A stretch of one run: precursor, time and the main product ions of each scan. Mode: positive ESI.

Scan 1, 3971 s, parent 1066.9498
m/z 1050.0144, Int. 21
m/z 1049.0604, Int. 100
m/z 1031.4822, Int. 15
m/z 682.7360, Int. 14
m/z 678.6611, Int. 15
m/z 659.6969, Int. 16
m/z 631.4799, Int. 32
m/z 484.4185, Int. 31
m/z 460.4233, Int. 18
m/z 442.4722, Int. 15

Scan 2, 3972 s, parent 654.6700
m/z 636.6555, Int. 100
m/z 618.6448, Int. 6
m/z 369.3916, Int. 4
m/z 303.3084, Int. 4
m/z 302.3050, Int. 3
m/z 286.3011, Int. 6
m/z 285.2980, Int. 15
m/z 284.2945, Int. 11
m/z 267.2874, Int. 8
m/z 266.2840, Int. 6

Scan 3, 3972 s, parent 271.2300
m/z 229.2254, Int. 98
m/z 201.2513, Int. 100
m/z 200.2140, Int. 42
m/z 191.2090, Int. 76
m/z 190.1670, Int. 68
m/z 187.1812, Int. 44
m/z 120.1155, Int. 55
m/z 109.1438, Int. 41
m/z 94.1128, Int. 69
m/z 93.0963, Int. 64

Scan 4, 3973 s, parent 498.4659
m/z 498.7186, Int. 1
m/z 498.6857, Int. 1
m/z 498.6517, Int. 1
m/z 498.5490, Int. 2
m/z 498.4665, Int. 100
m/z 498.3489, Int. 1
m/z 498.3146, Int. 1
m/z 498.2831, Int. 1
m/z 498.2144, Int. 1
m/z 497.5486, Int. 11

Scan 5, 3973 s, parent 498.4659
m/z 481.5518, Int. 46
m/z 480.4835, Int. 100
m/z 479.7177, Int. 72
m/z 440.3273, Int. 22
m/z 437.8574, Int. 21

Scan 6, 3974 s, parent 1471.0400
m/z 1453.6777, Int. 100
m/z 1452.7466, Int. 66
m/z 1435.2386, Int. 55
m/z 1292.1033, Int. 35
m/z 1098.6345, Int. 35
m/z 889.4653, Int. 49
m/z 871.7942, Int. 35
m/z 862.8900, Int. 61
m/z 837.7819, Int. 36
m/z 819.9052, Int. 32

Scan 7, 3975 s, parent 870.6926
m/z 853.9014, Int. 2
m/z 852.8979, Int. 8
m/z 852.0208, Int. 2
m/z 812.9218, Int. 1
m/z 811.8060, Int. 1
m/z 685.7299, Int. 11
m/z 608.6632, Int. 1
m/z 606.6394, Int. 2
m/z 184.9013, Int. 2
m/z 184.0651, Int. 100

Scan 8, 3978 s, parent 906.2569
m/z 359.0282, Int. 88
m/z 355.0697, Int. 100
m/z 341.0179, Int. 52
m/z 299.0616, Int. 52
m/z 285.0095, Int. 35
m/z 281.0511, Int. 37
m/z 239.0946, Int. 33
m/z 225.0425, Int. 45
m/z 221.0840, Int. 64
m/z 149.0448, Int. 52

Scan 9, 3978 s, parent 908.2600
m/z 359.0285, Int. 93
m/z 357.0682, Int. 53
m/z 355.0700, Int. 100
m/z 341.0178, Int. 50
m/z 299.0619, Int. 56
m/z 281.0511, Int. 50
m/z 239.0949, Int. 47
m/z 225.0429, Int. 58
m/z 221.0844, Int. 86
m/z 149.0449, Int. 81

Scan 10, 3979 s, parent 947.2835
m/z 930.9998, Int. 12
m/z 929.9982, Int. 64
m/z 929.0798, Int. 100
m/z 912.0443, Int. 26
m/z 911.1067, Int. 15
m/z 901.1216, Int. 12
m/z 888.9183, Int. 13
m/z 887.8213, Int. 27
m/z 886.9780, Int. 16
m/z 815.7985, Int. 22

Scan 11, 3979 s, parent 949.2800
m/z 932.1353, Int. 100
m/z 931.1283, Int. 76
m/z 919.1686, Int. 13
m/z 890.9229, Int. 36
m/z 888.7504, Int. 22
m/z 818.9803, Int. 31
m/z 817.9392, Int. 28
m/z 764.9668, Int. 18
m/z 662.8906, Int. 13
m/z 639.5331, Int. 16

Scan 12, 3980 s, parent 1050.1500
m/z 526.5826, Int. 50
m/z 525.5793, Int. 100
m/z 524.5764, Int. 50
m/z 507.5690, Int. 1
m/z 297.3351, Int. 2
m/z 296.3314, Int. 2
m/z 269.3031, Int. 1
m/z 268.2997, Int. 2

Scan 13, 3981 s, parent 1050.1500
m/z 526.7057, Int. 42
m/z 525.7397, Int. 100
m/z 524.8060, Int. 59

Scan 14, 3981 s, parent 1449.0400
m/z 1431.4072, Int. 100
m/z 876.6992, Int. 30
m/z 875.8025, Int. 27
m/z 874.5585, Int. 74
m/z 873.6847, Int. 62
m/z 872.8184, Int. 30
m/z 856.5912, Int. 49
m/z 853.6190, Int. 22
m/z 841.2544, Int. 24
m/z 822.6584, Int. 33

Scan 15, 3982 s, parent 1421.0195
m/z 1403.4292, Int. 79
m/z 1402.6378, Int. 22
m/z 1254.2516, Int. 20
m/z 896.8629, Int. 100
m/z 895.8905, Int. 22
m/z 822.6719, Int. 24
m/z 798.7438, Int. 23
m/z 794.8988, Int. 33
m/z 768.7208, Int. 50
m/z 766.9010, Int. 26

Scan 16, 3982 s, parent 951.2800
m/z 934.8582, Int. 27
m/z 933.9441, Int. 76
m/z 932.9834, Int. 51
m/z 915.9243, Int. 22
m/z 892.8129, Int. 26
m/z 891.8489, Int. 100
m/z 866.8323, Int. 16
m/z 819.8826, Int. 13
m/z 765.4149, Int. 13
m/z 653.6484, Int. 27

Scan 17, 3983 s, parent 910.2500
m/z 361.0256, Int. 88
m/z 360.0277, Int. 51
m/z 359.0301, Int. 56
m/z 357.0677, Int. 91
m/z 356.0703, Int. 63
m/z 355.0689, Int. 55
m/z 225.0430, Int. 52
m/z 221.0841, Int. 81
m/z 184.0732, Int. 100
m/z 149.0447, Int. 80

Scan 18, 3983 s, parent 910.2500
m/z 893.2179, Int. 23
m/z 433.1501, Int. 34
m/z 432.1779, Int. 47
m/z 431.1661, Int. 100
m/z 430.1558, Int. 54
m/z 429.1644, Int. 44
m/z 357.1058, Int. 49
m/z 356.1724, Int. 29
m/z 355.1065, Int. 31
m/z 343.0688, Int. 23

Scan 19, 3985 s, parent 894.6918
m/z 877.0010, Int. 3
m/z 835.7759, Int. 5
m/z 834.6100, Int. 4
m/z 753.8602, Int. 3
m/z 709.7581, Int. 6
m/z 608.6558, Int. 3
m/z 526.4600, Int. 2
m/z 525.6510, Int. 36
m/z 524.6604, Int. 100
m/z 184.0464, Int. 48

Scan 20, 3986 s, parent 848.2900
m/z 299.0619, Int. 29
m/z 295.1027, Int. 19
m/z 281.0516, Int. 22
m/z 239.0947, Int. 46
m/z 225.0427, Int. 83
m/z 223.0811, Int. 21
m/z 222.0848, Int. 22
m/z 221.0842, Int. 100
m/z 184.0732, Int. 88
m/z 149.0450, Int. 71

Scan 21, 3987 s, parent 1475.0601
m/z 1456.9972, Int. 30
m/z 898.4801, Int. 47
m/z 897.6204, Int. 43
m/z 879.6356, Int. 45
m/z 876.7274, Int. 46
m/z 875.6775, Int. 55
m/z 874.7133, Int. 92
m/z 873.6398, Int. 100
m/z 855.6956, Int. 29
m/z 601.7585, Int. 34

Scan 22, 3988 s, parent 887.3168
m/z 871.8773, Int. 51
m/z 870.9677, Int. 100
m/z 870.0273, Int. 65
m/z 852.9927, Int. 16
m/z 830.9015, Int. 29
m/z 829.7638, Int. 74
m/z 828.8003, Int. 71
m/z 703.8727, Int. 40
m/z 591.5641, Int. 16
m/z 531.6279, Int. 26

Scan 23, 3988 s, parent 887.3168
m/z 585.8498, Int. 7
m/z 582.2082, Int. 7
m/z 511.6240, Int. 8
m/z 499.2613, Int. 7
m/z 406.7302, Int. 7
m/z 335.9021, Int. 7
m/z 320.7806, Int. 7
m/z 185.0781, Int. 7
m/z 184.0732, Int. 100
m/z 156.8615, Int. 7

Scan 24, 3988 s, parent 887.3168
m/z 870.9354, Int. 24
m/z 869.9182, Int. 100
m/z 868.9323, Int. 90
m/z 852.1798, Int. 15
m/z 851.4451, Int. 21
m/z 828.9279, Int. 18
m/z 827.7906, Int. 51
m/z 826.8917, Int. 22
m/z 605.7943, Int. 12
m/z 604.6332, Int. 15

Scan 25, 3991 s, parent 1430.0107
m/z 1413.4242, Int. 84
m/z 1412.7035, Int. 100
m/z 1371.4482, Int. 70
m/z 1209.2520, Int. 49
m/z 1108.0441, Int. 63
m/z 853.9388, Int. 53
m/z 822.4724, Int. 48
m/z 819.9258, Int. 43
m/z 780.8442, Int. 86
m/z 779.8372, Int. 44

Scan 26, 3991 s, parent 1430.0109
m/z 1412.4370, Int. 45
m/z 1411.8195, Int. 100
m/z 1370.4645, Int. 29
m/z 853.7200, Int. 79
m/z 852.8040, Int. 37
m/z 851.7057, Int. 60
m/z 823.0416, Int. 26
m/z 802.9275, Int. 24
m/z 780.0051, Int. 24
m/z 578.3237, Int. 49

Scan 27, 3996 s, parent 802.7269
m/z 785.9086, Int. 3
m/z 784.8824, Int. 33
m/z 766.9055, Int. 2
m/z 759.8070, Int. 7
m/z 744.9175, Int. 1
m/z 742.9385, Int. 1
m/z 679.6744, Int. 1
m/z 661.7512, Int. 15
m/z 185.0254, Int. 7
m/z 184.0745, Int. 100

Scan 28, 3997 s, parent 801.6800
m/z 784.6764, Int. 5
m/z 783.8676, Int. 54
m/z 783.1638, Int. 4
m/z 765.9302, Int. 3
m/z 758.6930, Int. 2
m/z 741.8165, Int. 3
m/z 660.6956, Int. 5
m/z 521.6714, Int. 2
m/z 184.9742, Int. 7
m/z 184.0537, Int. 100

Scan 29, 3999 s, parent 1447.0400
m/z 1429.4775, Int. 100
m/z 1388.8818, Int. 26
m/z 1387.1432, Int. 26
m/z 1370.2974, Int. 17
m/z 1122.3483, Int. 19
m/z 1025.2117, Int. 35
m/z 874.7278, Int. 17
m/z 864.9830, Int. 18
m/z 863.5912, Int. 24
m/z 744.6473, Int. 37

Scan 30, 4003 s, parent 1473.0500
m/z 1455.5425, Int. 56
m/z 1454.3828, Int. 60
m/z 895.1146, Int. 49
m/z 891.9227, Int. 44
m/z 874.7677, Int. 67
m/z 873.6442, Int. 100
m/z 846.7914, Int. 37
m/z 599.6115, Int. 59
m/z 496.0930, Int. 49
m/z 384.3516, Int. 30

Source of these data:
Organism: Mus musculus; MERS coronavirus
MS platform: LTQ Orbitrap Velos
Run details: method: lipidomics LC-MS/MS positive mode, LTQ Orbitrap Velos, HSS T3; treatment: icMERS-CoV MA1 infection, 5x10^6 pfu; strain: C57BL/6J-hDPP4; material: lung; time: day 7; dose: 5x10^6 pfu
Dataset: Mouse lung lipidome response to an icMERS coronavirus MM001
